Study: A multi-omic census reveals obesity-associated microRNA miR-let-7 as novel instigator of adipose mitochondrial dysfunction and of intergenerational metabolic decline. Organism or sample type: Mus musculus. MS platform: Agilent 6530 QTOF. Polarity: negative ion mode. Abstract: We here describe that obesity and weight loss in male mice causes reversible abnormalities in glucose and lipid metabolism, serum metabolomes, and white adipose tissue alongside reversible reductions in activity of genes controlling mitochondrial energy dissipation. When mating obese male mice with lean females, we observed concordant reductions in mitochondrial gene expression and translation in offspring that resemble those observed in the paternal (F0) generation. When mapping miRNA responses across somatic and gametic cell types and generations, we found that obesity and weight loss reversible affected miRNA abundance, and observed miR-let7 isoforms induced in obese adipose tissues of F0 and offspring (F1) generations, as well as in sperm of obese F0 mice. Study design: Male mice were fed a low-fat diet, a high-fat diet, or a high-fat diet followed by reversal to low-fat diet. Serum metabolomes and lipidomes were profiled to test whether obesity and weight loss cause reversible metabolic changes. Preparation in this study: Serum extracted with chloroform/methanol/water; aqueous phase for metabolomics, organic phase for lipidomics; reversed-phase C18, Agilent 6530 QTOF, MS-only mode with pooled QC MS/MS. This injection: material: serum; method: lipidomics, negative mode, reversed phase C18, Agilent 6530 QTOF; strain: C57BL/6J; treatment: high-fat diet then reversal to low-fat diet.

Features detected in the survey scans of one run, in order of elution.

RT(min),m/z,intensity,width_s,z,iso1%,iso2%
10.60,529.021,1.3e3,7,-,-,-
10.61,155.003,3.1e3,25,-,-,-
10.61,341.110,2.0e3,11,-,-,-
10.61,472.005,1.3e3,7,-,-,-
10.61,663.025,1.3e3,10,-,-,-
10.61,151.002,1.2e3,7,-,-,-
10.61,949.005,1.2e3,6,-,-,-
10.61,920.864,1.2e3,5,-,-,-
10.61,415.306,1.1e3,4,-,-,-
10.62,308.004,1.3e3,6,-,-,-
10.62,138.022,1.2e3,2,-,-,-
10.63,611.017,1.2e3,11,-,-,-
10.63,854.999,1.2e3,21,-,-,-
10.64,356.971,1.4e3,13,-,-,-
10.64,301.013,1.3e3,3,-,-,-
10.64,465.016,1.2e3,17,-,-,-
10.64,489.283,1.2e3,3,-,-,-
10.65,776.615,2.4e3,20,1,51,-
10.65,642.996,1.6e3,131,-,-,-
10.65,859.000,1.1e3,5,-,-,-
10.65,159.080,2.2e3,13,-,-,-
10.65,274.965,1.2e3,39,-,-,-
10.65,198.040,1.1e3,3,-,-,-
10.66,203.031,1.8e3,17,-,-,-
10.66,581.026,1.3e3,7,-,-,-
10.66,687.012,1.3e3,4,-,-,-
10.66,308.001,1.3e3,8,-,-,-
10.66,822.787,1.3e3,8,-,-,-
10.66,234.978,1.2e3,16,-,-,-
10.68,217.122,2.6e3,6,-,-,-
10.68,920.869,2.0e3,8,1,64,38
10.68,155.029,1.8e3,8,-,-,-
10.68,151.001,1.2e3,22,-,-,-
10.69,775.612,3.4e3,19,-,-,-
10.69,225.023,1.8e3,22,-,-,-
10.69,520.968,1.8e3,10,-,-,-
10.69,299.148,1.4e3,2,-,-,-
10.69,375.178,1.3e3,6,-,-,-
10.70,523.003,1.8e3,77,-,-,-
10.70,311.169,1.6e3,46,-,-,-
10.70,301.009,1.7e3,33,-,-,-
10.70,356.966,1.6e3,16,-,-,-
10.70,499.171,1.2e3,19,-,-,-
10.70,271.092,1.1e3,5,-,-,-
10.71,283.032,3.1e3,40,-,-,-
10.71,471.031,1.3e3,12,-,-,-
10.72,337.232,1.6e3,15,-,-,-
10.72,367.012,1.3e3,10,-,-,-
10.72,382.132,1.2e3,9,-,-,-
10.73,449.005,2.2e3,29,-,-,-
10.75,553.029,1.5e3,46,-,-,-
10.75,226.000,1.2e3,10,-,-,-
10.75,161.046,1.2e3,26,-,-,-
10.76,447.026,2.5e3,9,-,-,-
10.76,581.032,1.6e3,9,-,-,-
10.77,287.994,2.2e3,3,-,-,-
10.77,239.002,1.6e3,9,-,-,-
10.77,269.248,1.2e3,3,-,-,-
10.77,212.103,1.1e3,8,-,-,-
10.78,202.033,1.3e3,5,-,-,-
10.78,182.991,1.1e3,5,-,-,-
10.78,274.965,1.1e3,3,-,-,-
10.79,283.035,2.7e3,3,1,30,-
10.79,487.305,1.4e3,103,-,-,-
10.79,554.010,1.2e3,39,-,-,-
10.79,415.307,1.6e3,36,-,-,-
10.80,282.976,1.5e3,86,-,-,-
10.81,219.006,1.8e3,12,-,-,-
10.82,389.030,1.7e3,39,-,-,-
10.82,471.030,1.6e3,15,-,-,-
10.82,469.204,1.4e3,12,-,-,-
10.82,146.972,1.3e3,6,-,-,-
10.82,284.991,1.1e3,15,-,-,-
10.83,695.015,1.9e3,4,-,-,-
10.83,487.306,1.7e3,37,-,-,-
10.83,396.987,1.3e3,24,-,-,-
10.83,465.019,1.1e3,11,-,-,-
10.84,288.017,2.3e3,6,-,-,-
10.84,966.851,1.3e3,9,1,81,-
10.84,551.213,1.2e3,5,-,-,-
10.84,375.178,1.2e3,4,-,-,-
10.84,529.015,1.2e3,2,-,-,-
10.84,139.012,1.1e3,4,-,-,-
10.85,239.004,1.2e3,14,-,-,-
10.86,423.133,1.6e3,13,-,-,-
10.86,934.882,1.3e3,10,-,-,-
10.86,499.167,1.2e3,20,-,-,-
10.86,732.994,1.2e3,33,-,-,-
10.87,968.852,1.2e3,3,-,-,-
10.87,303.000,1.2e3,12,-,-,-
10.88,307.029,2.1e3,30,-,-,-
10.88,992.875,1.2e3,6,-,-,-
10.89,547.016,1.2e3,5,-,-,-
10.89,155.003,2.8e3,8,-,-,-
10.89,390.004,1.8e3,78,-,-,-
10.89,285.025,1.1e3,2,-,-,-
10.90,283.032,2.9e3,6,-,-,-
10.90,225.023,1.9e3,10,-,-,-
10.91,447.028,2.5e3,18,-,-,-
10.91,365.029,2.4e3,11,-,-,-
10.91,367.006,1.3e3,3,-,-,-
10.91,397.227,1.3e3,20,-,-,-
10.92,376.102,1.9e3,24,-,-,-
10.92,356.970,1.5e3,11,-,-,-
10.92,352.215,1.4e3,35,-,-,-
10.92,469.279,1.2e3,4,-,-,-
10.93,401.138,1.2e3,11,-,-,-
10.93,504.133,1.2e3,40,-,-,-
10.94,179.061,1.6e3,22,-,-,-
10.94,472.008,1.2e3,8,-,-,-
10.94,611.022,1.1e3,11,-,-,-
10.94,365.034,2.3e3,6,-,-,-
10.94,98.942,1.6e3,35,-,-,-
10.94,156.031,1.1e3,6,-,-,-
10.94,415.311,1.1e3,6,-,-,-
10.95,489.287,1.4e3,52,-,-,-
10.95,233.035,1.4e3,4,-,-,-
10.96,478.991,1.6e3,18,-,-,-
10.97,693.012,1.1e3,23,-,-,-
10.98,159.080,2.3e3,21,-,-,-
10.98,142.119,1.2e3,15,-,-,-
10.98,848.984,1.2e3,104,-,-,-
10.98,382.135,1.1e3,13,-,-,-
10.99,423.136,1.6e3,10,-,-,-
10.99,463.182,1.2e3,5,-,-,-
10.99,367.021,1.1e3,4,-,-,-
10.99,240.099,1.8e3,21,-,-,-
10.99,299.146,1.6e3,4,-,-,-
10.99,151.001,1.4e3,10,-,-,-
11.01,276.994,2.7e3,88,-,-,-
11.02,422.132,3.2e3,287,-,-,-
11.02,827.004,1.2e3,38,-,-,-
11.02,471.031,1.2e3,4,-,-,-
11.02,146.974,1.2e3,3,-,-,-
11.03,253.034,2.2e3,37,-,-,-
11.03,307.033,1.9e3,3,-,-,-
11.03,948.899,1.2e3,6,1,81,-
11.03,551.218,1.2e3,3,-,-,-
11.04,359.002,1.8e3,4,-,-,-
11.04,687.006,1.4e3,7,-,-,-
11.04,101.000,2.4e3,43,-,-,-
11.04,441.001,1.8e3,30,-,-,-
11.04,225.997,1.5e3,25,-,-,-
11.04,383.015,1.4e3,24,-,-,-
11.06,375.182,1.5e3,37,-,-,-
11.07,364.979,2.3e3,36,-,-,-
11.07,529.024,1.4e3,7,-,-,-
11.07,745.017,1.2e3,8,-,-,-
11.07,367.013,1.2e3,5,-,-,-
11.08,155.002,3.3e3,3,-,-,-
11.08,465.020,1.4e3,7,-,-,-
11.08,949.007,1.2e3,6,-,-,-
11.08,383.009,1.2e3,2,-,-,-
11.08,139.007,1.2e3,21,-,-,-
11.08,341.112,2.2e3,94,-,-,-
11.08,397.225,1.9e3,6,-,-,-
11.08,282.975,1.8e3,6,-,-,-
11.08,560.993,1.7e3,78,-,-,-
11.08,181.071,1.4e3,30,-,-,-
11.08,308.002,1.4e3,12,-,-,-
11.08,234.981,1.1e3,6,-,-,-
11.09,482.152,1.6e3,91,-,-,-
11.09,469.204,1.6e3,5,-,-,-
11.09,102.935,1.3e3,32,-,-,-
11.09,234.978,1.2e3,21,-,-,-
11.09,242.067,1.2e3,14,-,-,-
11.09,793.006,1.1e3,18,-,-,-
11.10,288.014,2.5e3,15,-,-,-
11.10,613.006,2.4e3,225,-,-,-
11.10,299.147,1.5e3,5,-,-,-
11.11,283.034,3.4e3,22,-,-,-
11.11,297.085,1.9e3,69,-,-,-
11.11,358.998,1.7e3,11,-,-,-
11.11,663.026,1.4e3,24,-,-,-
11.11,138.022,1.1e3,24,-,-,-
11.11,611.022,1.1e3,5,-,-,-
11.12,605.004,1.7e3,76,-,-,-
11.13,642.996,1.6e3,23,-,-,-
11.13,202.033,1.6e3,13,-,-,-
11.13,352.213,1.5e3,11,-,-,-
11.13,101.021,1.6e3,2,-,-,-
11.13,401.138,1.3e3,21,-,-,-
11.13,308.007,1.2e3,5,-,-,-
11.13,464.138,1.1e3,28,-,-,-
11.13,627.212,1.1e3,9,-,-,-
11.14,374.996,2.7e3,87,-,-,-
11.14,353.204,2.6e3,5,-,-,-
11.14,198.977,1.9e3,40,-,-,-
11.14,441.256,1.6e3,30,-,-,-
11.14,274.963,1.4e3,11,-,-,-
11.15,376.104,2.8e3,22,-,-,-
11.15,227.202,1.8e3,25,-,-,-
11.15,363.251,1.7e3,51,-,-,-
11.15,98.944,1.3e3,6,-,-,-
11.15,335.220,1.1e3,34,-,-,-
11.16,473.400,3.4e3,40,-,-,-
11.16,309.176,3.3e3,58,1,30,92
11.16,389.031,1.9e3,14,-,-,-
11.16,340.126,1.7e3,70,-,-,-
11.16,352.216,1.4e3,10,-,-,-
